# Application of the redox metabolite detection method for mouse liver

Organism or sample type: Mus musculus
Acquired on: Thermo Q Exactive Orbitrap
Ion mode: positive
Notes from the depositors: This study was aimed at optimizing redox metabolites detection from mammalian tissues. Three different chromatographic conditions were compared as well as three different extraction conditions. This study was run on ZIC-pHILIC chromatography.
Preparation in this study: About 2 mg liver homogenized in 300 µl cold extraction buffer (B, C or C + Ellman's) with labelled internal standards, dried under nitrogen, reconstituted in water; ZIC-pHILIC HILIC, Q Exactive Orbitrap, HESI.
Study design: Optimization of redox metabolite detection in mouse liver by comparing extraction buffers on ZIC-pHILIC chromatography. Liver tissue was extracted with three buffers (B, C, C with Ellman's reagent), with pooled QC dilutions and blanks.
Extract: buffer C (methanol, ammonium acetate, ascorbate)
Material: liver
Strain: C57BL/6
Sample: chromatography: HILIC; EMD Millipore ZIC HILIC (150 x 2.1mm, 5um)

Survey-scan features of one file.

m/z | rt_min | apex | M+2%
262.907 | 12.11 | 4.0e4 | -
198.906 | 12.11 | 3.6e4 | -
332.999 | 12.11 | 3.5e4 | -
186.185 | 12.11 | 3.4e4 | -
157.134 | 12.11 | 2.5e4 | -
493.350 | 12.11 | 2.4e4 | -
218.984 | 12.15 | 7.5e4 | -
309.165 | 12.15 | 7.0e4 | -
301.152 | 12.15 | 4.8e4 | -
209.154 | 12.15 | 4.8e4 | -
250.051 | 12.15 | 4.7e4 | -
203.007 | 12.15 | 4.4e4 | -
173.092 | 12.15 | 3.9e4 | -
146.081 | 12.15 | 3.0e4 | -
72.081 | 12.15 | 3.0e4 | -
172.097 | 12.15 | 2.9e4 | -
166.107 | 12.15 | 2.9e4 | -
226.904 | 12.15 | 2.6e4 | -
364.121 | 12.18 | 6.6e4 | -
239.932 | 12.18 | 5.5e4 | -
74.098 | 12.18 | 3.6e4 | -
158.118 | 12.18 | 2.5e4 | -
139.018 | 12.22 | 1.9e5 | -
123.040 | 12.22 | 1.8e5 | -
606.084 | 12.22 | 1.8e5 | -
640.045 | 12.22 | 1.0e5 | -
486.063 | 12.22 | 6.5e4 | -
180.044 | 12.22 | 4.0e4 | -
662.027 | 12.22 | 4.0e4 | -
220.182 | 12.22 | 3.0e4 | -
350.326 | 12.22 | 3.0e4 | -
225.196 | 12.22 | 2.9e4 | -
148.025 | 12.22 | 2.7e4 | -
488.301 | 12.22 | 2.4e4 | -
464.081 | 12.26 | 1.9e5 | -
444.031 | 12.26 | 1.2e5 | -
217.950 | 12.26 | 8.7e4 | -
628.066 | 12.26 | 7.1e4 | -
710.220 | 12.26 | 6.5e4 | -
650.048 | 12.26 | 4.2e4 | -
147.113 | 12.26 | 4.2e4 | -
159.138 | 12.26 | 3.7e4 | -
194.175 | 12.26 | 3.7e4 | -
116.107 | 12.26 | 3.4e4 | -
287.221 | 12.26 | 2.7e4 | -
125.038 | 12.26 | 2.5e4 | -
198.113 | 12.26 | 2.4e4 | -
375.223 | 12.29 | 5.9e4 | -
709.791 | 12.29 | 5.3e4 | -
188.176 | 12.29 | 5.2e4 | -
621.441 | 12.29 | 4.9e4 | -
206.152 | 12.29 | 4.8e4 | -
403.305 | 12.29 | 3.9e4 | -
304.299 | 12.29 | 3.4e4 | -
557.246 | 12.29 | 3.3e4 | -
688.970 | 12.29 | 3.1e4 | -
173.165 | 12.29 | 3.1e4 | -
312.167 | 12.29 | 3.1e4 | -
244.191 | 12.29 | 2.9e4 | -
111.055 | 12.29 | 2.7e4 | -
157.122 | 12.29 | 2.5e4 | -
180.904 | 12.29 | 2.4e4 | -
296.926 | 12.29 | 2.4e4 | -
758.220 | 12.33 | 3.3e4 | -
169.122 | 12.33 | 2.7e4 | -
177.091 | 12.33 | 2.5e4 | -
304.175 | 12.37 | 4.1e4 | -
710.364 | 12.40 | 3.6e4 | -
135.081 | 12.40 | 2.5e4 | -
169.134 | 12.44 | 3.7e4 | -
408.272 | 12.44 | 3.2e4 | -
312.167 | 12.44 | 2.9e4 | -
142.948 | 12.48 | 2.4e5 | -
164.930 | 12.48 | 1.8e5 | -
627.199 | 12.48 | 5.4e4 | -
233.174 | 12.48 | 3.1e4 | -
424.363 | 12.48 | 3.1e4 | -
394.352 | 12.48 | 3.0e4 | -
130.933 | 12.48 | 2.7e4 | -
173.165 | 12.48 | 2.6e4 | -
148.025 | 12.48 | 2.5e4 | -
82.014 | 12.51 | 3.4e4 | -
239.114 | 12.51 | 3.2e4 | -
535.265 | 12.51 | 2.7e4 | -
229.235 | 12.51 | 2.7e4 | -
186.912 | 12.55 | 7.6e4 | -
220.925 | 12.55 | 5.2e4 | -
236.897 | 12.55 | 3.7e4 | -
415.211 | 12.55 | 3.5e4 | -
521.381 | 12.55 | 3.1e4 | -
316.188 | 12.55 | 2.8e4 | -
142.939 | 12.55 | 2.7e4 | -
177.091 | 12.55 | 2.4e4 | -
139.018 | 12.59 | 2.1e5 | -
621.442 | 12.59 | 6.0e4 | -
112.087 | 12.59 | 5.1e4 | -
238.898 | 12.59 | 4.7e4 | -
438.379 | 12.59 | 4.5e4 | -
340.267 | 12.59 | 3.5e4 | -
180.044 | 12.59 | 3.4e4 | -
526.431 | 12.59 | 3.4e4 | -
232.169 | 12.59 | 2.9e4 | -
166.086 | 12.59 | 2.9e4 | -
102.091 | 12.59 | 2.7e4 | -
154.086 | 12.59 | 2.6e4 | -
163.079 | 12.59 | 2.6e4 | -
197.008 | 12.59 | 2.6e4 | -
328.057 | 12.62 | 5.1e4 | -
476.394 | 12.62 | 3.8e4 | -
169.134 | 12.62 | 3.2e4 | -
113.060 | 12.62 | 3.2e4 | -
125.096 | 12.62 | 2.8e4 | -
122.060 | 12.62 | 2.8e4 | -
357.282 | 12.62 | 2.7e4 | -
144.102 | 12.62 | 2.5e4 | -
107.070 | 12.62 | 2.4e4 | -
306.075 | 12.66 | 1.5e5 | -
710.077 | 12.66 | 9.2e4 | -
465.376 | 12.66 | 3.9e4 | -
186.149 | 12.66 | 3.7e4 | -
374.903 | 12.66 | 3.6e4 | -
256.263 | 12.66 | 3.3e4 | -
327.078 | 12.66 | 3.1e4 | -
226.937 | 12.66 | 2.7e4 | -
158.118 | 12.66 | 2.6e4 | -
488.300 | 12.66 | 2.6e4 | -
437.345 | 12.66 | 2.6e4 | -
305.268 | 12.66 | 2.5e4 | -
482.405 | 12.69 | 3.9e4 | -
184.181 | 12.69 | 3.7e4 | -
139.112 | 12.69 | 3.4e4 | -
444.332 | 12.69 | 3.4e4 | -
241.154 | 12.69 | 3.4e4 | -
174.992 | 12.69 | 3.3e4 | -
123.117 | 12.69 | 3.1e4 | -
148.025 | 12.69 | 2.7e4 | -
758.219 | 12.69 | 2.6e4 | -
115.112 | 12.69 | 2.5e4 | -
532.384 | 12.73 | 6.6e4 | -
309.129 | 12.73 | 6.1e4 | -
132.077 | 12.73 | 3.2e4 | -
138.091 | 12.73 | 3.0e4 | -
274.910 | 12.73 | 3.0e4 | -
143.107 | 12.73 | 2.8e4 | -
240.096 | 12.77 | 4.2e4 | -
250.188 | 12.77 | 3.3e4 | -
185.092 | 12.80 | 3.1e4 | -
197.008 | 12.80 | 3.0e4 | -
226.159 | 12.80 | 2.7e4 | -
127.075 | 12.80 | 2.4e4 | -
165.131 | 12.84 | 8.5e4 | -
132.102 | 12.84 | 7.9e4 | -
190.050 | 12.84 | 3.5e4 | -
168.123 | 12.84 | 3.4e4 | -
183.102 | 12.84 | 3.2e4 | -
177.087 | 12.84 | 2.6e4 | -
179.064 | 12.84 | 2.5e4 | -
107.070 | 12.84 | 2.4e4 | -
177.061 | 12.88 | 2.0e5 | -
217.053 | 12.88 | 7.8e4 | -
252.063 | 12.88 | 4.5e4 | -
283.025 | 12.88 | 3.6e4 | -
253.180 | 12.88 | 3.6e4 | -
212.071 | 12.88 | 3.5e4 | -
177.055 | 12.88 | 3.2e4 | -
90.091 | 12.88 | 3.1e4 | -
195.059 | 12.88 | 3.1e4 | -
317.000 | 12.88 | 2.7e4 | -
166.107 | 12.88 | 2.5e4 | -
155.079 | 12.91 | 1.2e5 | -
70.065 | 12.91 | 9.9e4 | -
211.037 | 12.91 | 4.4e4 | -
140.108 | 12.95 | 9.3e4 | -
122.084 | 12.95 | 6.9e4 | -
253.097 | 12.95 | 4.4e4 | -
156.138 | 12.95 | 3.7e4 | -
178.036 | 12.95 | 3.5e4 | -
244.191 | 12.95 | 3.2e4 | -
206.067 | 12.95 | 2.9e4 | -
235.052 | 12.95 | 2.8e4 | -
72.081 | 12.95 | 2.8e4 | -
428.036 | 12.95 | 2.6e4 | -
147.169 | 12.95 | 2.6e4 | -
421.321 | 12.99 | 3.1e4 | -
169.122 | 12.99 | 3.1e4 | -
526.431 | 12.99 | 3.1e4 | -
141.066 | 12.99 | 2.8e4 | -
130.933 | 12.99 | 2.7e4 | -
141.091 | 13.02 | 3.9e4 | -
149.060 | 13.02 | 3.8e4 | -
192.142 | 13.02 | 3.7e4 | -
186.185 | 13.02 | 2.9e4 | -
155.118 | 13.02 | 2.7e4 | -
238.180 | 13.02 | 2.5e4 | -
180.044 | 13.02 | 2.4e4 | -
380.241 | 13.06 | 4.5e4 | -
327.078 | 13.10 | 3.7e4 | -
322.295 | 13.10 | 3.5e4 | -
200.165 | 13.10 | 3.5e4 | -
226.159 | 13.10 | 3.3e4 | -
225.196 | 13.10 | 3.2e4 | -
72.081 | 13.10 | 2.7e4 | -
240.142 | 13.10 | 2.6e4 | -
122.060 | 13.10 | 2.5e4 | -
468.389 | 13.10 | 2.5e4 | -
220.182 | 13.13 | 3.1e4 | -
368.425 | 13.13 | 2.8e4 | -
178.123 | 13.13 | 2.7e4 | -
151.112 | 13.13 | 2.5e4 | -
369.249 | 13.17 | 7.1e4 | -
127.075 | 13.17 | 2.7e4 | -
265.179 | 13.17 | 2.7e4 | -
280.105 | 13.17 | 2.5e4 | -
139.075 | 13.17 | 2.4e4 | -
611.183 | 13.21 | 3.5e4 | -
137.984 | 13.24 | 5.0e4 | -
256.263 | 13.24 | 3.0e4 | -
274.910 | 13.24 | 3.0e4 | -
150.027 | 13.24 | 2.9e4 | -
246.181 | 13.24 | 2.6e4 | -
415.042 | 13.28 | 4.0e4 | -
190.050 | 13.28 | 3.1e4 | -
82.014 | 13.28 | 3.1e4 | -
177.055 | 13.28 | 3.0e4 | -
143.107 | 13.28 | 2.8e4 | -
268.893 | 13.32 | 4.7e4 | -
208.191 | 13.32 | 3.5e4 | -
130.933 | 13.32 | 3.5e4 | -
155.118 | 13.32 | 3.3e4 | -
138.091 | 13.32 | 3.1e4 | -
463.147 | 13.32 | 2.9e4 | -
409.183 | 13.32 | 2.7e4 | -
84.044 | 13.32 | 2.5e4 | -
357.249 | 13.35 | 2.1e5 | -
189.135 | 13.35 | 1.1e5 | -
180.044 | 13.35 | 3.9e4 | -
333.334 | 13.35 | 3.9e4 | -
167.107 | 13.35 | 3.7e4 | -
195.088 | 13.35 | 3.3e4 | -
198.906 | 13.35 | 3.0e4 | -
435.300 | 13.35 | 3.0e4 | -
368.425 | 13.35 | 2.9e4 | -
327.078 | 13.35 | 2.8e4 | -
154.086 | 13.35 | 2.7e4 | -
144.102 | 13.39 | 1.2e5 | -
236.897 | 13.39 | 4.3e4 | -
169.122 | 13.39 | 2.9e4 | -
179.128 | 13.42 | 5.0e4 | -
358.253 | 13.42 | 4.0e4 | -
123.117 | 13.42 | 3.5e4 | -
350.326 | 13.42 | 2.7e4 | -
111.092 | 13.46 | 3.8e4 | -
151.112 | 13.46 | 3.5e4 | -
557.246 | 13.46 | 3.1e4 | -
274.994 | 13.46 | 3.0e4 | -
178.036 | 13.46 | 2.6e4 | -
260.880 | 13.46 | 2.6e4 | -
140.959 | 13.46 | 2.5e4 | -
197.017 | 13.50 | 4.2e4 | -
182.190 | 13.50 | 3.8e4 | -
137.046 | 13.50 | 3.2e4 | -
322.295 | 13.50 | 2.9e4 | -
403.305 | 13.50 | 2.7e4 | -
218.895 | 13.50 | 2.5e4 | -
143.107 | 13.53 | 3.5e4 | -
128.071 | 13.53 | 2.9e4 | -
170.118 | 13.53 | 2.8e4 | -
202.069 | 13.57 | 4.5e4 | -
342.139 | 13.61 | 2.8e5 | -
121.040 | 13.61 | 4.9e4 | -
308.886 | 13.61 | 4.1e4 | -
226.936 | 13.61 | 3.4e4 | -
163.079 | 13.61 | 3.2e4 | -
238.180 | 13.61 | 2.9e4 | -
177.091 | 13.61 | 2.8e4 | -
325.160 | 13.68 | 6.5e4 | -
203.956 | 13.68 | 5.4e4 | -
232.169 | 13.72 | 3.6e4 | -
265.180 | 13.72 | 3.6e4 | -
244.933 | 13.72 | 2.5e4 | -
120.972 | 13.75 | 4.4e4 | -
268.104 | 13.75 | 2.7e4 | -
274.944 | 13.75 | 2.7e4 | -
190.050 | 13.75 | 2.6e4 | -
203.007 | 13.75 | 2.5e4 | -
557.246 | 13.79 | 3.9e4 | -
159.138 | 13.79 | 3.2e4 | -
351.937 | 13.79 | 3.0e4 | -
273.960 | 13.79 | 2.7e4 | -
138.091 | 13.79 | 2.5e4 | -
203.053 | 13.83 | 4.8e4 | -
157.170 | 13.83 | 4.6e4 | -
202.069 | 13.83 | 3.9e4 | -
488.358 | 13.83 | 3.7e4 | -
208.191 | 13.83 | 3.3e4 | -
180.044 | 13.83 | 3.1e4 | -
203.150 | 13.83 | 2.8e4 | -
240.142 | 13.83 | 2.8e4 | -
526.431 | 13.83 | 2.7e4 | -
316.188 | 13.86 | 3.9e4 | -
169.134 | 13.86 | 3.5e4 | -
194.175 | 13.86 | 3.4e4 | -
130.933 | 13.86 | 3.0e4 | -
177.102 | 13.90 | 6.1e4 | -
167.107 | 13.90 | 3.2e4 | -
428.036 | 13.94 | 2.8e4 | -
714.809 | 14.01 | 1.0e5 | -
714.892 | 14.01 | 7.2e4 | -
779.518 | 14.01 | 5.6e4 | -
355.154 | 14.01 | 3.3e4 | -
127.075 | 14.01 | 2.8e4 | -
186.912 | 14.01 | 2.6e4 | -
160.076 | 14.03 | 2.8e5 | -
714.642 | 14.03 | 1.6e5 | -
147.106 | 14.03 | 4.7e4 | -
488.358 | 14.03 | 3.7e4 | -
82.014 | 14.03 | 2.9e4 | -
714.726 | 14.06 | 1.3e5 | -
881.549 | 14.06 | 9.0e4 | -
297.041 | 14.06 | 6.4e4 | -
881.603 | 14.06 | 6.0e4 | -
331.016 | 14.06 | 5.3e4 | -
147.118 | 14.06 | 4.4e4 | -
331.165 | 14.06 | 4.1e4 | -
121.040 | 14.06 | 3.6e4 | -
857.568 | 14.06 | 3.1e4 | -
207.051 | 14.06 | 3.1e4 | -
229.235 | 14.06 | 2.8e4 | -
267.112 | 14.08 | 1.1e5 | -
209.075 | 14.08 | 9.0e4 | -
147.107 | 14.08 | 5.2e4 | -
251.135 | 14.08 | 4.4e4 | -
291.024 | 14.08 | 3.7e4 | -
403.305 | 14.08 | 2.5e4 | -
129.102 | 14.11 | 2.1e5 | -
225.052 | 14.11 | 9.3e4 | -
358.200 | 14.11 | 8.8e4 | -
311.035 | 14.11 | 5.0e4 | -
232.154 | 14.11 | 3.0e4 | -
435.300 | 14.11 | 3.0e4 | -
231.069 | 14.13 | 1.7e5 | -
793.543 | 14.13 | 1.1e5 | -
359.164 | 14.13 | 6.9e4 | -
721.540 | 14.13 | 6.0e4 | -
148.110 | 14.13 | 5.8e4 | -
191.103 | 14.13 | 5.8e4 | -
476.394 | 14.13 | 5.2e4 | -
714.975 | 14.13 | 5.0e4 | -
705.388 | 14.13 | 4.8e4 | -
244.097 | 14.13 | 3.8e4 | -
250.051 | 14.13 | 3.3e4 | -
116.053 | 14.13 | 3.2e4 | -
416.373 | 14.13 | 3.1e4 | -
179.064 | 14.13 | 3.1e4 | -
380.241 | 14.13 | 3.0e4 | -
360.362 | 14.13 | 3.0e4 | -
337.033 | 14.13 | 2.9e4 | -
112.076 | 14.13 | 2.8e4 | -
72.081 | 14.13 | 2.7e4 | -
84.081 | 14.16 | 2.0e5 | -
155.127 | 14.16 | 1.5e5 | -
714.559 | 14.16 | 1.4e5 | -
364.121 | 14.16 | 1.3e5 | -
933.579 | 14.16 | 9.0e4 | -
137.103 | 14.16 | 8.6e4 | -
779.701 | 14.16 | 8.6e4 | -
881.493 | 14.16 | 7.9e4 | -
258.110 | 14.16 | 5.9e4 | -
881.882 | 14.16 | 5.0e4 | -
714.391 | 14.16 | 4.4e4 | -
210.109 | 14.16 | 4.0e4 | -
704.971 | 14.16 | 3.9e4 | -
620.436 | 14.16 | 3.9e4 | -
161.079 | 14.16 | 3.9e4 | -
353.147 | 14.16 | 3.8e4 | -
158.118 | 14.16 | 3.7e4 | -
289.053 | 14.16 | 3.5e4 | -
482.405 | 14.16 | 3.3e4 | -
285.069 | 14.16 | 3.2e4 | -
327.078 | 14.16 | 2.8e4 | -
488.300 | 14.16 | 2.7e4 | -
226.086 | 14.18 | 1.1e5 | -
705.222 | 14.18 | 8.4e4 | -
793.697 | 14.18 | 6.0e4 | -
265.045 | 14.18 | 5.4e4 | -
249.067 | 14.18 | 4.9e4 | -
248.186 | 14.18 | 4.2e4 | -
363.046 | 14.18 | 4.1e4 | -
393.139 | 14.18 | 2.9e4 | -
236.113 | 14.18 | 2.8e4 | -
933.520 | 14.21 | 1.2e5 | -
266.078 | 14.21 | 1.1e5 | -
755.994 | 14.21 | 9.0e4 | -
714.474 | 14.21 | 6.8e4 | -
705.054 | 14.21 | 6.6e4 | -
385.028 | 14.21 | 3.0e4 | -
333.334 | 14.21 | 3.0e4 | -
206.067 | 14.21 | 2.5e4 | -
793.644 | 14.23 | 1.4e5 | -
835.257 | 14.23 | 5.8e4 | -
